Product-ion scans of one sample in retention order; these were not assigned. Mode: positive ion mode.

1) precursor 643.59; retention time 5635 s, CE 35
254.26 6
321.47 7
335.45 100
336.56 26
337.34 10
495.07 9
501.53 6
509.47 7
531.10 7
569.37 6
587.11 7
594.19 10
625.44 17
626.24 10

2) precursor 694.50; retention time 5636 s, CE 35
607.30 5
663.31 100

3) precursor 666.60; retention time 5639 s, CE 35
341.14 12
343.16 15
396.23 14
421.00 16
465.21 13
553.38 15
554.43 27
587.05 12
610.08 100
610.87 14
617.21 35
647.72 42
648.65 17
649.78 37

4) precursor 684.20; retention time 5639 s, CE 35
251.04 4
266.95 4
324.97 7
340.99 57
355.12 26
358.57 5
429.09 100
666.64 4

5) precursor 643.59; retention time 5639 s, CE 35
265.01 8
310.49 5
335.37 100
336.43 45
337.65 13
339.35 6
403.57 7
405.48 4
411.34 4
529.33 4
557.78 5
579.34 5
625.21 39
625.95 8

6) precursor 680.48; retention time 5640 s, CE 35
255.21 44
363.37 34
423.85 58
451.07 29
506.51 45
568.27 32
595.70 40
602.30 60
615.74 34
620.19 64
631.17 95
661.23 100
662.30 84
663.15 81

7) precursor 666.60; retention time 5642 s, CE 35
362.03 37
462.62 20
498.40 21
554.52 19
584.40 18
606.45 20
609.29 52
610.29 24
619.79 21
625.04 27
633.73 24
635.56 37
637.10 18
648.38 100

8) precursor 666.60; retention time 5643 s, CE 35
334.95 15
367.41 25
385.35 13
417.42 14
429.00 67
495.62 15
551.06 15
579.14 27
583.14 13
589.62 22
611.38 16
621.01 24
649.30 100
650.13 18

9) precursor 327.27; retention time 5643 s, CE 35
128.82 5
155.85 3
214.11 7
228.12 6
250.24 5
282.20 8
292.17 4
310.13 100

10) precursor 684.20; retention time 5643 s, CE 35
251.08 4
325.03 6
326.08 5
340.99 45
342.09 32
355.13 19
356.15 9
358.42 4
429.06 100
430.09 78
444.78 5
489.99 4
626.58 4
635.24 5

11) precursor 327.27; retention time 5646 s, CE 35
128.88 3
199.75 3
214.09 5
228.01 5
249.09 3
250.18 7
282.33 8
292.22 5
297.07 3
310.26 100

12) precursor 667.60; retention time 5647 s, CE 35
306.85 15
341.02 25
357.28 14
403.39 15
415.20 25
429.14 42
469.23 19
477.22 16
605.47 14
607.38 21
611.24 23
621.47 20
649.45 100
650.29 30

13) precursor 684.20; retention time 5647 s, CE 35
250.85 3
267.11 7
324.89 4
325.98 5
340.96 60
342.05 38
354.98 22
356.03 21
358.53 4
429.02 100
430.04 78
625.65 5
666.66 5
667.51 3

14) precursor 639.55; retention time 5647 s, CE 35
329.24 21
371.25 44
387.13 29
388.61 30
389.30 91
407.06 41
498.52 11
508.98 9
552.16 13
585.51 9
611.43 29
618.44 15
621.40 100
639.20 10

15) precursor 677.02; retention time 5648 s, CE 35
307.24 25
377.19 33
411.58 30
445.10 25
483.89 44
515.38 32
542.83 36
616.53 25
630.54 34
631.48 25
645.15 23
658.29 100
659.41 60
666.49 35

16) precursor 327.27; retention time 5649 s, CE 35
154.75 3
228.15 4
250.16 8
282.27 6
292.26 5
310.17 100

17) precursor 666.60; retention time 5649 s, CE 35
311.08 14
341.15 13
368.99 15
399.12 17
401.38 13
428.96 14
555.11 15
564.40 12
601.11 15
609.11 13
621.67 33
626.23 25
648.92 40
649.65 100

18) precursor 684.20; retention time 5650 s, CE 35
221.08 4
250.87 9
267.06 6
281.09 7
325.12 9
341.01 50
342.03 37
355.10 21
356.14 11
428.96 100
429.99 85
625.51 4
666.37 4
667.41 6

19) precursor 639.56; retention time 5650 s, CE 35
204.96 6
249.36 6
266.26 7
335.54 7
369.22 6
371.23 36
388.63 9
389.32 54
406.65 32
589.85 7
595.38 6
605.58 6
611.48 32
621.47 100

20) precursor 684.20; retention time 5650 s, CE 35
228.99 5
326.18 10
341.06 46
341.98 29
343.04 38
355.00 24
356.17 15
357.06 17
358.58 7
360.67 7
429.04 52
430.07 61
431.08 100
667.63 6

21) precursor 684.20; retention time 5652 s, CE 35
251.15 9
283.10 7
341.05 38
341.96 31
343.08 56
355.11 21
356.24 13
357.23 19
359.84 6
429.00 81
429.98 75
431.05 100
667.28 15
668.10 12

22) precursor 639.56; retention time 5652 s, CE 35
249.16 13
371.21 30
373.32 11
387.14 24
389.34 100
405.16 9
406.47 15
407.15 16
593.22 9
611.30 17
618.85 8
620.81 14
621.62 56
622.53 12

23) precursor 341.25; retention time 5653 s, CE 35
121.01 6
135.05 4
143.03 5
149.04 4
159.02 7
168.94 5
173.05 13
187.07 3
247.25 6
266.90 4
299.42 5
305.19 6
323.21 100
325.07 4

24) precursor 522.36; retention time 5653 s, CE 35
184.07 34
504.38 100

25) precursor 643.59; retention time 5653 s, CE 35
308.48 14
335.94 100
336.90 27
337.94 41
370.64 15
394.56 14
429.08 14
516.05 18
595.17 16
608.76 28
609.40 44
625.93 47
626.64 31
627.44 34

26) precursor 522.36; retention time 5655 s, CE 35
184.05 41
504.37 100

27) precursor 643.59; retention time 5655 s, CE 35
335.42 93
336.36 100
337.59 53
365.31 31
477.27 25
539.25 27
556.37 28
559.52 24
563.17 30
580.94 22
607.90 30
608.84 27
626.31 80
627.28 29

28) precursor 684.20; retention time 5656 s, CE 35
283.05 8
308.98 6
324.88 7
341.04 51
342.09 38
343.00 37
355.03 25
356.02 7
357.14 18
428.97 84
430.01 70
431.06 100
626.50 8
667.68 14

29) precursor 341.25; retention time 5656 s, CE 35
120.92 7
135.00 6
143.02 6
148.94 5
168.91 5
172.97 10
211.06 5
245.33 4
247.18 7
299.21 6
305.28 6
313.15 5
323.28 100
324.92 10

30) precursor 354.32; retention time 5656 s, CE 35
128.97 3
267.01 5
295.13 9
313.16 100
330.50 7
331.15 33
336.29 17

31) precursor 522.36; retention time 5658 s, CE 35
184.03 30
270.38 3
504.36 100

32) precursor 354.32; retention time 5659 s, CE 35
267.00 4
295.05 6
313.21 100
331.06 50
336.26 23
337.28 4

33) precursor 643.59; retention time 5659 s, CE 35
305.09 17
314.08 12
315.08 19
323.76 12
335.35 92
336.48 100
337.43 33
340.06 16
410.76 16
561.16 12
593.22 12
595.11 14
626.37 18
627.35 15

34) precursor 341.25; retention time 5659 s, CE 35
120.94 6
134.96 5
143.02 5
168.82 4
173.02 12
245.29 4
247.23 5
299.21 4
305.25 6
323.22 100
325.07 9

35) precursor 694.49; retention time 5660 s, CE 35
607.36 7
662.79 8
663.43 100

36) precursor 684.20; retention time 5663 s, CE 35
251.04 5
266.96 3
281.12 3
325.08 9
340.98 55
355.06 23
358.67 7
429.02 100
665.80 5

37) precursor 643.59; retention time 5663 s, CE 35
220.99 5
308.43 10
309.40 6
335.37 100
336.43 36
482.20 7
482.81 5
545.40 6
552.60 6
576.13 5
593.99 12
607.26 5
625.38 34
643.75 7

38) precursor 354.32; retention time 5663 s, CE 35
266.85 4
295.13 6
313.21 100
330.96 43
336.29 12

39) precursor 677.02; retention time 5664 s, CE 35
237.07 42
407.39 42
421.67 23
504.07 23
535.33 25
549.35 29
576.90 21
581.77 24
616.17 23
619.39 38
633.08 20
658.69 80
659.47 100
668.39 40

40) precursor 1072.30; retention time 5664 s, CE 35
492.66 65
539.34 100
572.88 54
611.05 36
644.34 13
726.58 35
848.93 16
909.44 63
971.58 86
1012.19 15
1013.55 70
1025.90 19

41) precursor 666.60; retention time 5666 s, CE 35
249.10 33
353.34 31
381.58 34
388.24 49
418.71 39
460.93 33
498.43 39
553.70 39
610.07 100
620.33 74
630.11 42
630.98 36
639.43 41
648.44 95

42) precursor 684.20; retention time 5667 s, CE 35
266.96 4
281.08 7
325.09 8
340.98 50
355.06 20
358.49 4
428.99 100
666.53 3

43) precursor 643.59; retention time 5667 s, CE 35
308.24 4
309.50 7
314.70 4
334.42 8
335.40 100
336.39 35
337.66 4
355.32 9
372.12 8
435.55 6
503.81 4
585.44 3
608.23 5
625.10 16

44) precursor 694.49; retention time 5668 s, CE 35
607.27 7
663.39 100
676.60 4

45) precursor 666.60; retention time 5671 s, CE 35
311.14 38
329.27 30
331.26 36
388.76 54
553.15 26
554.39 83
595.17 31
603.61 34
606.24 40
609.16 27
610.22 100
620.16 47
648.33 62
649.00 72

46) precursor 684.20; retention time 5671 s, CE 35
221.04 3
266.98 4
281.21 3
325.08 6
341.03 51
355.02 17
358.66 8
428.93 100

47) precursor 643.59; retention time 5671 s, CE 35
267.25 6
308.64 17
309.35 5
335.39 100
336.31 34
406.37 5
423.32 5
442.86 6
471.30 6
577.06 5
607.61 5
608.31 7
625.48 15
643.63 8

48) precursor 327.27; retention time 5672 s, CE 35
111.01 3
128.72 3
130.00 3
214.14 6
228.10 3
250.13 8
282.17 9
292.29 5
310.17 100

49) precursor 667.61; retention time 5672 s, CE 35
323.23 20
391.39 21
405.42 21
417.23 23
428.83 48
443.56 19
493.20 20
495.45 18
561.25 34
607.26 27
614.37 18
649.36 100
650.47 21
667.79 32

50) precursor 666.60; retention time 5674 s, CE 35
237.07 48
313.24 44
339.39 43
413.28 53
449.55 33
545.41 36
552.22 26
554.55 78
573.15 41
610.05 75
620.05 41
621.13 100
643.01 35
649.10 40

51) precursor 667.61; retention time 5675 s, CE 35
341.11 45
361.55 39
423.37 39
428.93 100
434.78 29
481.18 32
493.45 44
554.43 43
562.51 32
598.43 39
604.66 36
626.40 42
649.33 96
649.95 77

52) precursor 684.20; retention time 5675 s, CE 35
206.68 5
281.03 8
325.10 7
341.13 57
342.09 35
355.03 23
356.09 14
358.86 7
359.74 5
428.94 100
429.95 86
643.49 4
666.01 6
667.13 5

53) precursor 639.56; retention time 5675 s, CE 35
335.41 9
361.30 12
369.20 16
371.06 28
387.21 15
388.46 10
389.26 83
405.45 9
407.00 27
445.25 7
593.23 14
611.11 15
620.84 30
621.48 100

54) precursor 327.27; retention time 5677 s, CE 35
213.04 4
214.11 4
228.05 4
249.21 4
250.18 7
282.27 8
292.21 5
310.15 100

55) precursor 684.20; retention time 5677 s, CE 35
250.82 5
266.96 11
280.90 5
282.09 4
325.01 9
326.00 7
340.94 53
342.06 36
355.17 24
356.13 13
358.53 7
359.83 5
428.98 100
430.00 87

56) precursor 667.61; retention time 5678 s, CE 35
354.96 37
410.93 17
416.22 25
419.27 18
429.13 49
434.79 18
475.64 20
481.66 30
596.78 19
599.38 26
610.08 21
621.23 16
648.65 39
649.44 100

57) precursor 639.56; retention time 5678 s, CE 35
369.37 22
371.21 32
387.06 46
389.10 88
406.88 53
429.67 15
477.33 12
565.27 12
576.47 20
579.56 16
611.30 18
616.87 11
621.44 100
622.53 13

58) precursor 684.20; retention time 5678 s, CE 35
221.14 6
325.06 6
326.11 6
340.97 44
342.04 34
342.96 40
355.08 32
356.18 10
357.13 24
428.92 62
430.09 83
430.98 100
564.34 6
667.47 7

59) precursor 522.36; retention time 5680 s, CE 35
183.94 34
504.40 100

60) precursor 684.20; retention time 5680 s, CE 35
207.05 5
221.08 5
282.06 3
295.14 5
325.09 9
340.99 55
342.07 34
355.15 20
356.15 18
358.86 6
428.96 100
430.06 100
650.27 4
667.50 5

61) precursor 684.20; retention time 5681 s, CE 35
220.95 6
250.96 7
325.05 7
341.15 58
342.08 34
343.08 51
355.04 17
356.07 11
357.10 21
429.01 79
430.03 83
430.98 100
445.13 7
668.93 7

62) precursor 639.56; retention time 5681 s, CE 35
311.43 13
371.29 17
373.37 12
387.20 15
389.23 63
406.80 34
449.20 12
551.41 12
581.37 11
603.73 16
608.17 10
611.45 56
621.24 100
621.96 19

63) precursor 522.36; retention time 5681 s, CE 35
183.95 26
185.03 8
504.33 7
505.38 100

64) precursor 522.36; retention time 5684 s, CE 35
184.00 33
504.38 100

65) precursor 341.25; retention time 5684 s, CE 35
120.96 4
135.02 5
159.04 4
168.94 6
172.91 14
247.23 8
299.23 4
305.28 5
323.23 100
325.01 6

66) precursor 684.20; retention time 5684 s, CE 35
250.91 13
268.91 7
281.01 7
341.01 68
341.94 32
343.01 36
355.05 13
356.17 23
357.14 14
358.61 7
429.05 69
430.02 68
431.06 100
626.29 7

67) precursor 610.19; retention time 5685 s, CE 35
267.05 36
281.15 9
355.03 100
370.81 8
489.02 4
577.00 4
591.26 5
592.54 3
593.28 3

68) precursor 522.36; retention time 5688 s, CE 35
184.04 37
504.38 100

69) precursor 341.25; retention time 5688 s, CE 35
120.92 4
135.11 8
143.01 4
158.92 5
169.00 4
172.99 11
247.31 4
295.30 5
299.23 4
305.31 6
313.19 3
323.33 100
325.07 6

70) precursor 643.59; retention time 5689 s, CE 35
308.18 38
335.48 100
336.50 80
356.41 36
357.21 50
414.53 24
431.43 25
487.24 23
503.51 23
551.25 47
591.07 28
595.20 50
626.19 36
626.81 54

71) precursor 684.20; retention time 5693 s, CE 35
221.01 4
325.07 8
340.99 48
355.10 14
358.55 7
429.05 100

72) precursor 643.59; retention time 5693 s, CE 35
317.40 7
333.49 6
335.27 100
336.42 32
351.26 6
525.35 7
555.46 4
557.58 6
566.91 6
568.80 8
599.94 5
612.29 5
625.43 25
626.50 10

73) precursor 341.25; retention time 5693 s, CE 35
106.79 5
120.92 4
134.97 6
142.97 6
149.07 4
159.01 6
169.02 4
172.96 11
187.15 4
247.27 7
295.23 4
305.29 7
323.22 100
325.02 5

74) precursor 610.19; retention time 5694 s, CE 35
267.00 22
281.12 12
355.08 100
371.00 4
414.99 5
489.12 3
591.73 6
592.58 4

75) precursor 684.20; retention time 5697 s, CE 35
267.01 6
325.11 7
340.97 50
355.00 21
358.61 5
429.06 100

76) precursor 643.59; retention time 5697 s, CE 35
335.28 100
336.42 29
337.41 8
372.37 4
493.38 4
559.43 5
566.93 5
579.73 5
580.47 9
585.72 5
608.01 7
625.27 16
625.90 14
628.61 4

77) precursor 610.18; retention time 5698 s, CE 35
221.04 5
267.04 21
280.96 11
355.12 100
371.03 8

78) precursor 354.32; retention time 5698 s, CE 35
267.15 4
295.28 6
313.24 100
331.01 39
336.15 14
337.25 4

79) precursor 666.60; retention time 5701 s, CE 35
219.32 25
334.90 27
360.21 50
386.30 30
476.32 27
525.38 40
554.24 52
592.39 69
609.13 100
617.29 88
620.15 28
643.62 67
648.46 63
649.61 38

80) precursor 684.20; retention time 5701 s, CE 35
266.93 4
325.13 5
341.00 54
355.10 23
358.64 5
429.00 100

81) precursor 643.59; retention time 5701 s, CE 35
215.26 5
308.51 12
310.16 5
334.33 5
335.30 100
336.38 33
337.73 5
349.58 11
361.31 7
412.44 5
454.09 6
500.39 7
594.10 11
625.25 11

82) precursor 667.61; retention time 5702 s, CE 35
324.94 17
403.38 20
444.88 17
447.29 16
545.16 20
563.46 18
573.81 17
582.57 23
595.42 23
639.74 15
648.58 19
649.47 100
650.51 21
652.58 16

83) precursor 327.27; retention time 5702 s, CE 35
213.14 3
214.16 4
228.18 4
250.22 7
282.08 7
292.31 4
310.19 100

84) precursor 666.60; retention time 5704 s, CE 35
498.34 18
510.49 58
541.02 23
554.23 36
554.96 27
571.93 24
610.41 45
617.55 47
619.94 38
630.64 19
631.62 34
648.73 100
649.48 39
650.50 17

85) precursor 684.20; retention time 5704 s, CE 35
221.18 6
266.91 7
267.94 5
325.07 13
326.03 4
341.04 61
342.06 45
355.04 25
356.03 19
358.65 6
428.99 100
430.05 89
444.83 6
445.94 4

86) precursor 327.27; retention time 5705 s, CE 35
228.05 5
250.18 6
282.29 5
310.22 100

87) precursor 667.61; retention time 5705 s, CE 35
341.12 13
381.94 16
393.23 18
401.34 14
407.32 15
439.43 18
445.08 17
522.67 14
579.53 13
624.74 15
636.28 14
647.73 16
649.53 100
650.40 12

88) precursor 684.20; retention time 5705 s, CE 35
251.21 4
325.04 6
341.08 41
342.05 17
343.08 35
355.08 21
356.06 11
357.14 12
358.49 5
428.98 54
430.00 65
431.00 100
446.84 7
667.42 7

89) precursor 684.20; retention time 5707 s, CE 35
250.98 4
267.06 12
324.97 4
326.16 7
340.96 66
342.03 36
355.07 16
355.94 22
358.59 7
429.00 95
430.10 100
444.97 5
666.54 8
667.68 4

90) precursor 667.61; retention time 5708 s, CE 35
294.20 15
387.38 12
395.44 15
416.23 8
455.29 9
499.80 10
520.96 22
526.28 9
553.34 10
592.89 10
617.72 18
625.40 8
631.26 17
649.49 100

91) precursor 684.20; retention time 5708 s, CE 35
267.01 6
268.01 4
326.07 6
341.00 36
342.21 29
343.11 36
354.97 14
356.02 8
357.07 8
358.58 7
429.06 65
429.93 65
431.04 100
668.10 7

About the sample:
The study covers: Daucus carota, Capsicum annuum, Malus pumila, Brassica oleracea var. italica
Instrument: LTQ-FT (Thermo Fisher Scientific)
Sample: isolate: KDRI2022_SE62_KP012; organism: Allium cepa; tissue: peeled bulb
Data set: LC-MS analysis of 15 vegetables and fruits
